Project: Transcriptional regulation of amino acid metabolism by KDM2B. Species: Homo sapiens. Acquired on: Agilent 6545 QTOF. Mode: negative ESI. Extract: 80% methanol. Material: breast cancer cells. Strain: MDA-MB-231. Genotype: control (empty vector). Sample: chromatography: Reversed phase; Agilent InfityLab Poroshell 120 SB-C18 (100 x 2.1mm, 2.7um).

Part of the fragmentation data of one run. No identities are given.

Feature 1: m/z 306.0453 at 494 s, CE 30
- (130.0153,13)
- (131.0124,23)
- (173.0270,18)
- (174.0243,89)
- (175.0194,100)
- (218.0311,6)
- (220.9861,4)
- (244.0288,18)
- (245.0231,9)
- (262.0390,18)
- (263.0312,5)
- (287.0406,22)
- (288.0336,76)
- (289.0337,23)

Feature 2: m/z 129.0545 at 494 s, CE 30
- (67.7043,81)
- (77.8564,99)
- (88.6192,97)
- (88.8904,100)

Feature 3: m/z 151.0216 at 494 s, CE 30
- (55.0740,6)
- (104.0196,10)
- (105.0159,100)
- (122.9501,10)
- (130.9928,29)

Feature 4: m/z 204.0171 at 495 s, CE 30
- (75.0037,2)
- (116.9946,2)
- (120.9890,3)
- (129.0199,3)
- (130.0167,23)
- (131.0123,20)
- (157.0151,13)
- (158.0108,100)
- (159.0083,95)
- (164.9957,6)
- (173.0270,2)
- (174.0222,6)
- (175.0194,5)
- (204.0173,3)

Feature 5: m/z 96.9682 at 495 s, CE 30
- (70.4273,6)
- (78.9574,100)
- (79.9562,8)

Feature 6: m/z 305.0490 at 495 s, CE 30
- (130.0167,16)
- (154.9915,9)
- (173.0264,39)
- (174.0240,100)
- (175.0192,46)
- (181.0084,11)
- (220.9830,11)
- (243.0308,13)
- (244.0293,11)
- (261.0437,9)
- (262.0386,16)
- (286.0413,15)
- (287.0389,55)
- (288.0341,47)

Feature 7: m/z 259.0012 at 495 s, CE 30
- (128.0235,24)
- (129.0200,100)
- (130.0167,85)
- (131.0123,7)
- (145.0086,6)
- (154.9917,52)
- (174.9975,96)
- (195.0044,26)
- (198.9824,5)
- (216.0386,22)
- (217.0329,20)
- (238.9958,7)
- (242.0349,19)
- (259.0035,6)

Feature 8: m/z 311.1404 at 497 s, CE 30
- (56.9676,5)
- (71.0237,62)
- (91.0539,16)
- (134.0452,7)
- (146.0594,16)
- (147.0437,51)
- (163.0866,40)
- (164.0710,62)
- (175.0874,100)
- (224.0653,5)
- (227.0145,6)
- (250.1253,17)
- (311.1384,98)

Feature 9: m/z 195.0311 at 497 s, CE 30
- (61.9011,7)
- (72.9774,6)
- (89.0034,13)
- (130.9910,100)
- (148.9841,8)
- (154.9915,23)
- (156.8791,6)
- (160.8403,18)
- (174.8350,7)
- (174.9996,17)
- (181.0015,19)
- (187.1620,6)
- (190.9991,7)
- (193.0154,8)

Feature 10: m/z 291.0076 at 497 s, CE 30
- (78.9574,6)
- (129.0199,7)
- (130.0166,34)
- (131.0123,23)
- (166.9917,18)
- (186.9971,100)
- (207.0038,42)
- (217.0329,7)
- (218.0311,11)
- (230.9883,8)
- (244.0293,8)
- (245.0231,6)
- (250.9943,7)
- (265.8578,6)

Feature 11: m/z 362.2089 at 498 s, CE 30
- (72.9367,3)
- (78.9574,7)
- (113.0407,3)
- (115.0869,4)
- (147.0438,15)
- (164.0709,96)
- (165.0741,5)
- (197.1292,12)
- (214.1564,100)
- (215.1588,6)
- (219.1499,6)
- (318.2181,23)
- (362.2115,66)

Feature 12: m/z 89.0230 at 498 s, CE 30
- (57.7971,2)
- (59.0125,3)
- (61.6152,2)
- (71.0668,6)
- (79.3300,2)
- (80.7929,2)
- (89.0233,100)

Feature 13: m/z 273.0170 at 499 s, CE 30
- (59.0125,35)
- (101.0836,10)
- (109.1378,11)
- (129.0199,19)
- (133.1081,11)
- (149.0013,19)
- (169.0070,100)
- (189.0142,40)
- (192.9925,12)
- (208.9847,13)
- (213.0756,24)
- (229.1085,12)
- (232.9858,13)
- (255.1256,13)

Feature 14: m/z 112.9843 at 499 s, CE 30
- (68.9944,100)
- (101.2177,1)
- (112.9837,6)

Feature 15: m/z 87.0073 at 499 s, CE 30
- (50.0421,41)
- (70.4385,40)
- (77.5329,39)
- (79.0067,41)
- (87.0075,100)

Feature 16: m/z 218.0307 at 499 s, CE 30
- (68.9943,1)
- (71.0969,1)
- (86.0085,2)
- (87.0051,6)
- (112.9848,1)
- (131.0123,1)
- (135.0057,1)
- (145.0285,1)
- (172.0275,1)
- (173.0270,1)
- (198.9824,2)
- (200.0197,2)
- (201.0159,1)
- (218.0311,100)

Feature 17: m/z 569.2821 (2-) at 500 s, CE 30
- (173.1027,39)
- (325.1886,28)
- (352.6558,44)
- (361.6631,24)
- (379.1984,95)
- (396.2245,57)
- (440.2661,33)
- (542.7539,58)
- (543.2592,39)
- (550.9044,52)
- (551.7645,29)
- (551.8997,19)
- (706.3224,100)
- (707.3212,22)

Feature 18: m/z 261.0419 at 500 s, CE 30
- (94.9938,1)
- (129.0199,26)
- (130.0166,100)
- (131.0123,62)
- (216.0392,3)
- (217.0357,16)
- (218.0308,26)
- (219.0267,4)
- (242.0348,2)
- (243.0311,10)
- (244.0290,10)
- (261.0434,10)

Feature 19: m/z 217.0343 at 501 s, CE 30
- (85.0125,1)
- (86.0084,6)
- (87.0052,7)
- (112.9837,1)
- (118.0604,1)
- (122.1408,1)
- (152.9959,3)
- (172.0275,1)
- (172.9709,1)
- (176.9949,1)
- (197.0032,2)
- (199.0224,2)
- (200.0194,3)
- (217.0329,100)

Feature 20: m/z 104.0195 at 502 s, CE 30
- (50.4509,32)
- (70.7220,100)
- (101.1453,30)

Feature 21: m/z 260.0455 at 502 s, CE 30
- (128.0236,6)
- (129.0198,63)
- (130.0166,100)
- (131.0123,26)
- (154.9921,7)
- (174.9970,7)
- (176.0007,2)
- (195.0043,2)
- (216.0388,11)
- (217.0328,31)
- (218.0314,11)
- (242.0349,7)
- (243.0311,13)
- (260.0458,9)

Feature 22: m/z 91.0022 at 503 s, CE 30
- (60.3203,94)
- (72.5061,100)

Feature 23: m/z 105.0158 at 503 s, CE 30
- (63.6998,98)
- (81.9591,100)

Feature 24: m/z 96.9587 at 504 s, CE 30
- (78.9574,60)
- (79.9556,4)
- (96.9584,100)

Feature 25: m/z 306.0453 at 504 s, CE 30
- (130.0167,15)
- (131.0118,19)
- (173.0270,16)
- (174.0239,100)
- (175.0190,96)
- (181.0084,8)
- (243.0308,7)
- (244.0293,10)
- (261.0437,7)
- (262.0386,17)
- (263.0352,7)
- (287.0381,23)
- (288.0335,65)
- (289.0326,20)

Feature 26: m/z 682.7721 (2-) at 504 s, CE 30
- (96.0074,71)
- (113.0339,33)
- (114.0182,35)
- (131.0450,56)
- (158.0919,20)
- (179.0816,42)
- (227.0502,43)
- (255.1100,100)
- (341.6334,20)
- (455.2068,87)
- (456.2048,22)
- (483.1626,27)
- (569.2454,42)
- (684.2789,71)

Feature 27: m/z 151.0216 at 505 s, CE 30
- (72.9355,8)
- (78.8849,7)
- (102.9988,6)
- (104.0196,17)
- (105.0159,100)
- (107.0486,7)
- (130.9924,18)

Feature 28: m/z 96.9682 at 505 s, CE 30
- (54.9815,1)
- (78.9574,100)
- (79.9558,8)

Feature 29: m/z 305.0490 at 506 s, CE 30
- (130.0165,22)
- (131.0123,14)
- (173.0270,45)
- (174.0241,100)
- (175.0191,51)
- (181.0084,18)
- (201.0132,10)
- (220.9830,19)
- (243.0308,12)
- (261.0437,15)
- (262.0386,15)
- (286.0413,12)
- (287.0398,60)
- (288.0328,49)

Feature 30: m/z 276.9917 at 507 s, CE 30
- (130.0169,25)
- (131.0122,77)
- (144.0314,13)
- (145.0281,35)
- (146.0108,6)
- (192.9896,100)
- (204.1666,4)
- (212.9960,6)
- (218.0311,5)
- (232.0475,11)
- (233.0428,17)
- (236.9969,5)
- (245.0231,4)
- (258.0454,5)

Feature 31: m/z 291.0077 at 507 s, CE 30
- (118.8750,5)
- (129.0199,6)
- (130.0167,40)
- (131.0123,16)
- (145.0285,11)
- (166.9917,15)
- (186.9968,100)
- (207.0044,43)
- (218.0311,9)
- (227.0113,12)
- (230.9883,8)
- (243.0308,5)
- (244.0257,6)
- (250.9943,5)

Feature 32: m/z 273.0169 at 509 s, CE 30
- (59.0125,15)
- (71.0674,24)
- (87.0075,13)
- (129.0199,12)
- (130.0153,17)
- (169.0075,100)
- (189.0142,31)
- (192.9899,26)
- (208.9818,11)
- (211.1331,13)
- (213.0756,14)
- (229.0164,12)
- (233.0060,18)
- (255.1245,57)

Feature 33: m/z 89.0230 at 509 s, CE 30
- (59.0125,4)
- (68.6288,2)
- (71.0123,3)
- (78.4613,2)
- (81.2022,2)
- (89.0233,100)

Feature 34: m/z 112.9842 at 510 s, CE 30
- (68.9943,100)
- (100.8786,2)
- (109.7339,2)
- (112.9837,5)

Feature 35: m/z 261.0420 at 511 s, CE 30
- (129.0198,26)
- (130.0167,100)
- (131.0123,63)
- (216.0383,3)
- (217.0327,16)
- (218.0309,25)
- (219.0271,4)
- (242.0348,2)
- (243.0305,9)
- (244.0289,9)
- (261.0435,8)

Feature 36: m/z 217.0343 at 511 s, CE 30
- (59.0125,1)
- (86.0082,6)
- (87.0052,6)
- (130.0153,2)
- (133.0091,1)
- (152.9959,2)
- (155.1069,4)
- (157.0865,8)
- (172.0275,2)
- (176.9949,2)
- (197.0032,2)
- (199.0969,3)
- (200.0194,3)
- (217.0329,100)

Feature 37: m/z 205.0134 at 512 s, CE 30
- (116.9946,1)
- (120.9890,1)
- (130.0153,11)
- (131.0124,23)
- (140.9962,1)
- (149.0237,1)
- (158.0109,41)
- (159.0084,100)
- (160.0135,2)
- (161.0243,2)
- (164.9956,4)
- (174.0221,3)
- (175.0196,6)
- (205.0132,2)

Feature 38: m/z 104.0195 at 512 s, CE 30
- (53.2199,52)
- (66.2042,43)
- (71.3621,100)
- (89.0297,56)
- (92.2095,45)

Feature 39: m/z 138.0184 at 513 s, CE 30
- (52.4553,16)
- (57.1597,18)
- (72.9367,16)
- (74.7738,16)
- (108.0206,29)
- (138.0188,100)

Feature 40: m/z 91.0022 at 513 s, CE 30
- (54.2507,49)
- (70.7254,100)
- (77.0822,50)

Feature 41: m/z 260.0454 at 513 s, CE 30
- (128.0234,5)
- (129.0199,61)
- (130.0153,100)
- (131.0123,31)
- (154.9914,8)
- (174.9971,7)
- (195.0043,3)
- (216.0386,11)
- (217.0329,30)
- (218.0309,9)
- (220.9830,1)
- (242.0353,8)
- (243.0304,11)
- (260.0470,8)

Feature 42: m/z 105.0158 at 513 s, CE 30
- (57.9144,66)
- (72.0573,100)
- (87.4371,63)

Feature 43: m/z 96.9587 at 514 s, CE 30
- (72.2975,1)
- (78.9574,54)
- (79.9556,6)
- (96.9584,100)

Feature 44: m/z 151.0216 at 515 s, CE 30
- (64.9317,8)
- (104.0196,28)
- (105.0158,100)
- (131.0123,21)
- (140.0624,9)

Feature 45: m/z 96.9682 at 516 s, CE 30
- (54.0100,1)
- (64.0407,1)
- (78.9574,100)
- (79.9557,8)

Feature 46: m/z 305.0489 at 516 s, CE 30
- (130.0167,12)
- (131.0123,11)
- (173.0268,38)
- (174.0242,100)
- (175.0193,47)
- (181.0084,16)
- (201.0132,10)
- (220.9830,15)
- (243.0308,11)
- (244.0257,10)
- (262.0386,13)
- (286.0413,11)
- (287.0388,52)
- (288.0329,39)

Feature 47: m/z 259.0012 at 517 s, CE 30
- (128.0235,17)
- (129.0199,100)
- (130.0166,77)
- (131.0123,7)
- (145.0069,7)
- (146.9373,7)
- (154.9915,49)
- (174.9974,80)
- (195.0043,28)
- (198.9824,7)
- (216.0388,25)
- (217.0359,11)
- (238.9923,6)
- (242.0348,23)

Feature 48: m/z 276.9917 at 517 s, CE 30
- (130.0165,26)
- (131.0122,79)
- (144.0314,13)
- (145.0281,38)
- (146.0108,8)
- (147.0066,5)
- (192.9897,100)
- (193.9932,5)
- (212.9960,6)
- (232.0475,10)
- (233.0423,20)
- (245.0231,5)
- (258.0454,5)
- (259.0430,4)

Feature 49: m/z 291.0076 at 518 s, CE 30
- (78.9574,7)
- (117.1339,5)
- (130.0167,25)
- (131.0124,22)
- (144.0314,7)
- (145.0285,7)
- (166.9917,18)
- (186.9972,100)
- (207.0046,39)
- (217.0329,5)
- (218.0311,7)
- (227.0113,6)
- (230.9883,6)
- (262.0386,6)

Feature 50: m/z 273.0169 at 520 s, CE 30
- (59.0125,19)
- (71.0412,8)
- (81.0138,10)
- (92.9947,16)
- (111.0197,9)
- (129.0199,18)
- (130.0167,12)
- (142.9927,10)
- (169.0073,100)
- (189.0142,21)
- (208.9847,14)
- (232.9858,23)
- (252.9939,12)
- (273.0178,12)

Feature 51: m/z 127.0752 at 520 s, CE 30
- (97.7236,100)
- (114.4351,33)
- (117.6817,39)
- (127.0752,75)

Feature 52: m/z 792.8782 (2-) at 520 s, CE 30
- (224.1035,7)
- (227.1184,7)
- (242.1134,8)
- (319.1879,11)
- (523.3006,21)
- (558.2253,17)
- (565.3228,100)
- (566.3312,29)
- (575.2560,9)
- (729.2841,46)
- (730.2963,20)
- (759.3022,41)
- (808.4407,22)
- (954.4048,12)

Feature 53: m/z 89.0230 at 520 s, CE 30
- (53.0546,3)
- (60.9915,3)
- (71.0123,6)
- (87.0075,4)
- (89.0233,100)

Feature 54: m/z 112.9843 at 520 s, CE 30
- (56.9158,1)
- (68.9942,100)
- (71.0674,2)
- (112.9848,4)

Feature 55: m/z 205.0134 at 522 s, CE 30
- (116.9946,1)
- (120.9890,1)
- (130.0154,12)
- (131.0123,25)
- (158.0109,37)
- (159.0084,100)
- (161.0223,2)
- (164.9955,4)
- (174.0219,3)
- (175.0191,4)
- (185.0024,2)

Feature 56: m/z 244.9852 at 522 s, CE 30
- (59.0125,3)
- (72.9355,3)
- (87.0075,6)
- (114.0229,9)
- (115.0193,13)
- (139.8896,3)
- (176.9971,4)
- (180.9877,100)
- (183.1030,4)
- (202.0362,4)
- (204.9909,22)
- (216.0386,3)
- (224.9972,12)

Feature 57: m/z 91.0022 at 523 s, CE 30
- (53.9905,40)
- (55.0105,50)
- (55.3558,39)
- (57.3677,41)
- (70.8774,100)

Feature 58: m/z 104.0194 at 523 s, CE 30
- (56.0486,81)
- (67.2359,79)
- (72.9372,100)

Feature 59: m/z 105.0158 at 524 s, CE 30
- (52.1939,66)
- (55.2244,60)
- (59.8507,71)
- (72.0573,100)
- (74.0590,70)
- (75.3735,68)
- (75.8644,71)
- (84.8344,82)
- (96.5144,63)
- (105.0169,69)

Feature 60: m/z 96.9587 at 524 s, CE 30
- (72.0468,1)
- (78.9574,53)
- (79.9557,5)
- (96.9584,100)

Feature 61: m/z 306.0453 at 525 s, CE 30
- (130.0167,12)
- (131.0120,19)
- (154.9915,4)
- (173.0270,12)
- (174.0242,71)
- (175.0192,100)
- (181.0084,7)
- (220.9861,5)
- (244.0293,11)
- (262.0386,12)
- (263.0352,8)
- (287.0399,17)
- (288.0334,61)
- (289.0326,21)

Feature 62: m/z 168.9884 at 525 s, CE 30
- (99.8798,5)
- (111.0818,4)
- (128.9948,7)
- (135.9389,5)
- (148.9996,6)
- (153.0049,12)
- (168.9886,100)

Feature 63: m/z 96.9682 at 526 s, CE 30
- (78.9574,100)
- (79.9556,8)

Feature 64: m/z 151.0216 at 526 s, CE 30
- (72.9343,8)
- (104.0196,10)
- (105.0157,100)
- (131.0123,23)

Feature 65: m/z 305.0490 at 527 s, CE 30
- (130.0165,17)
- (131.0123,16)
- (154.9915,9)
- (173.0270,41)
- (174.0243,100)
- (175.0192,45)
- (181.0082,20)
- (201.0132,8)
- (220.9832,21)
- (244.0293,10)
- (261.0437,11)
- (262.0386,15)
- (287.0394,57)
- (288.0336,40)

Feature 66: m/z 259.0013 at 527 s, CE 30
- (53.9950,3)
- (72.9372,5)
- (87.0075,4)
- (128.0236,24)
- (129.0198,100)
- (130.0168,73)
- (131.0123,7)
- (154.9914,41)
- (174.9972,78)
- (195.0046,22)
- (198.9824,9)
- (216.0382,24)
- (217.0357,17)
- (242.0349,11)

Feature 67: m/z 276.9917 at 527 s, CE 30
- (57.0455,2)
- (130.0169,18)
- (131.0123,63)
- (144.0314,9)
- (145.0282,29)
- (146.0108,8)
- (147.0083,4)
- (192.9899,100)
- (216.9904,5)
- (218.0311,3)
- (232.0475,10)
- (233.0436,15)
- (236.9969,3)
- (258.0415,4)

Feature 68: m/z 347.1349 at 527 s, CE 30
- (78.9574,2)
- (83.0489,34)
- (101.0595,6)
- (127.0385,13)
- (145.0500,100)
- (146.0527,2)
- (181.0616,6)
- (203.0121,2)
- (219.0886,45)
- (220.0915,2)
- (223.0192,2)
- (268.2003,2)
- (327.0038,2)
- (347.1374,10)

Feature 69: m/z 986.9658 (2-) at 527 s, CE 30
- (223.1211,38)
- (224.1034,82)
- (241.1304,100)
- (259.1417,51)
- (725.3429,46)
- (733.8451,58)
- (734.3542,61)
- (740.3322,35)
- (748.8549,41)
- (810.8638,52)
- (811.3677,50)
- (821.4152,63)
- (825.8751,47)
- (826.3699,55)

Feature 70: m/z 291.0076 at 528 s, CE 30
- (78.9574,5)
- (129.0199,4)
- (130.0150,26)
- (131.0123,16)
- (145.0285,7)
- (166.9916,19)
- (186.9973,100)
- (207.0045,40)
- (210.9818,5)
- (215.1947,4)
- (218.0311,6)
- (227.0113,12)
- (230.9883,11)
- (250.9943,5)

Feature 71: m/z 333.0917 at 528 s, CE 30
- (72.9355,1)
- (137.0704,3)
- (149.0341,5)
- (171.0600,5)
- (209.0018,4)
- (211.1241,5)
- (215.0810,1)
- (229.0099,3)
- (229.1348,2)
- (255.1141,100)
- (256.1176,9)
- (288.0339,3)
- (314.0319,3)
- (315.0266,4)

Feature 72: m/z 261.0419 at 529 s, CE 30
- (129.0198,26)
- (130.0166,100)
- (131.0123,59)
- (216.0386,2)
- (217.0329,17)
- (218.0310,25)
- (219.0262,4)
- (242.0348,2)
- (243.0308,8)
- (244.0258,8)
- (261.0434,10)

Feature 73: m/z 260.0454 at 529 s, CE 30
- (128.0235,5)
- (129.0200,60)
- (130.0154,100)
- (131.0124,27)
- (154.9920,7)
- (174.9974,8)
- (195.0043,2)
- (216.0386,9)
- (217.0329,30)
- (218.0309,10)
- (220.9830,2)
- (242.0354,7)
- (243.0310,12)
- (260.0462,8)

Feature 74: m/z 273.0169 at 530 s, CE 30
- (58.0182,9)
- (59.0120,12)
- (129.0199,31)
- (130.0153,14)
- (149.0013,18)
- (169.0076,100)
- (180.9876,13)
- (189.0142,21)
- (190.0189,10)
- (192.9925,11)
- (213.0756,10)
- (232.9824,27)

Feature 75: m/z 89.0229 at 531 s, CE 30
- (60.9915,3)
- (74.0282,2)
- (87.0075,4)
- (89.0233,100)

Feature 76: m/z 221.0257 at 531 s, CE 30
- (89.0034,27)
- (92.9947,16)
- (103.0265,8)
- (131.0123,21)
- (137.0005,10)
- (154.9915,18)
- (160.9855,9)
- (174.0221,29)
- (175.0191,100)
- (176.0184,9)
- (180.9923,9)
- (185.8743,19)
- (202.0171,7)
- (221.0267,36)

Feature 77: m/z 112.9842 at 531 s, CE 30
- (51.4635,1)
- (54.7352,1)
- (64.9451,1)
- (68.9942,100)
- (71.6615,3)
- (75.2267,1)
- (112.9848,5)

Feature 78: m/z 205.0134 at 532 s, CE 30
- (116.9946,1)
- (120.9902,1)
- (130.0167,12)
- (131.0123,23)
- (149.0237,1)
- (158.0109,41)
- (159.0084,100)
- (160.0135,1)
- (161.0223,2)
- (164.9961,5)
- (174.0243,2)
- (175.0188,4)
- (185.0024,2)

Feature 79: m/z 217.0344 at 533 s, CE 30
- (86.0086,6)
- (87.0050,6)
- (130.0167,2)
- (133.0091,1)
- (144.0314,1)
- (152.9959,3)
- (155.1069,1)
- (156.9891,1)
- (171.0303,1)
- (176.9971,2)
- (197.0032,2)
- (199.0250,2)
- (200.0194,3)
- (217.0329,100)

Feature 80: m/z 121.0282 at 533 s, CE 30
- (50.6165,7)
- (72.9372,11)
- (82.2859,7)
- (121.0279,100)

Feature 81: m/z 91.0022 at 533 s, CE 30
- (54.0771,100)
- (54.2620,90)
- (54.3722,93)
- (54.9726,94)
- (72.5090,94)
- (74.4298,87)
- (78.6422,89)

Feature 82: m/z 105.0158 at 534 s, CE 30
- (53.4286,71)
- (58.7267,75)
- (60.5029,64)
- (72.0898,100)
- (87.1570,73)

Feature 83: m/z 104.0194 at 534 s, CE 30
- (50.3586,81)
- (53.2523,76)
- (60.4369,87)
- (68.5512,83)
- (72.9355,98)
- (97.1915,84)
- (100.4188,100)

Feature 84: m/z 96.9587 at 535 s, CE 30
- (52.9039,1)
- (66.9783,1)
- (78.9574,56)
- (79.9556,3)
- (96.9584,100)

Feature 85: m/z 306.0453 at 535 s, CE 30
- (130.0167,7)
- (131.0122,17)
- (173.0270,15)
- (174.0242,100)
- (175.0192,97)
- (201.0159,6)
- (219.0269,5)
- (244.0293,11)
- (245.0231,6)
- (262.0390,21)
- (263.0352,12)
- (287.0383,21)
- (288.0334,66)
- (289.0321,19)

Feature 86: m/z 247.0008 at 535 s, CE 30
- (68.9943,12)
- (92.9947,19)
- (94.9937,27)
- (112.9848,33)
- (115.0189,35)
- (130.0167,13)
- (173.0270,13)
- (174.0244,27)
- (176.9969,100)
- (201.0213,14)
- (202.0199,22)
- (217.0357,37)
- (218.0304,47)
- (246.9994,15)

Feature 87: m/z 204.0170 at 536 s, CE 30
- (129.0199,4)
- (130.0167,21)
- (131.0123,20)
- (148.0262,2)
- (149.0237,1)
- (157.0153,12)
- (158.0108,100)
- (159.0083,89)
- (160.0269,2)
- (164.9957,4)
- (174.0241,5)
- (175.0191,4)
- (182.9855,2)
- (204.0173,2)

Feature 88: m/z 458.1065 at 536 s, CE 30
- (72.9361,3)
- (110.9398,3)
- (124.0056,100)
- (149.9860,5)
- (174.0396,2)
- (205.0271,6)
- (220.9238,2)
- (248.0336,4)
- (340.0993,7)
- (343.0453,8)
- (380.1310,56)
- (381.1318,5)
- (414.1188,5)
- (422.8885,2)

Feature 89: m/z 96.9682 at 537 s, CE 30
- (59.0779,1)
- (78.9574,100)
- (79.9557,9)

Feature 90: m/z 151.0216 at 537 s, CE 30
- (69.9804,7)
- (89.0034,11)
- (104.0196,20)
- (105.0159,100)
- (107.0486,9)
- (122.9514,12)
- (131.0123,18)
- (136.0157,11)
- (141.8481,7)

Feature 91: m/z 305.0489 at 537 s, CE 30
- (130.0168,15)
- (173.0273,41)
- (174.0242,100)
- (175.0192,45)
- (181.0088,17)
- (201.0132,12)
- (220.9830,15)
- (243.0308,12)
- (244.0257,11)
- (261.0397,14)
- (262.0386,12)
- (286.0413,10)
- (287.0394,62)
- (288.0331,38)
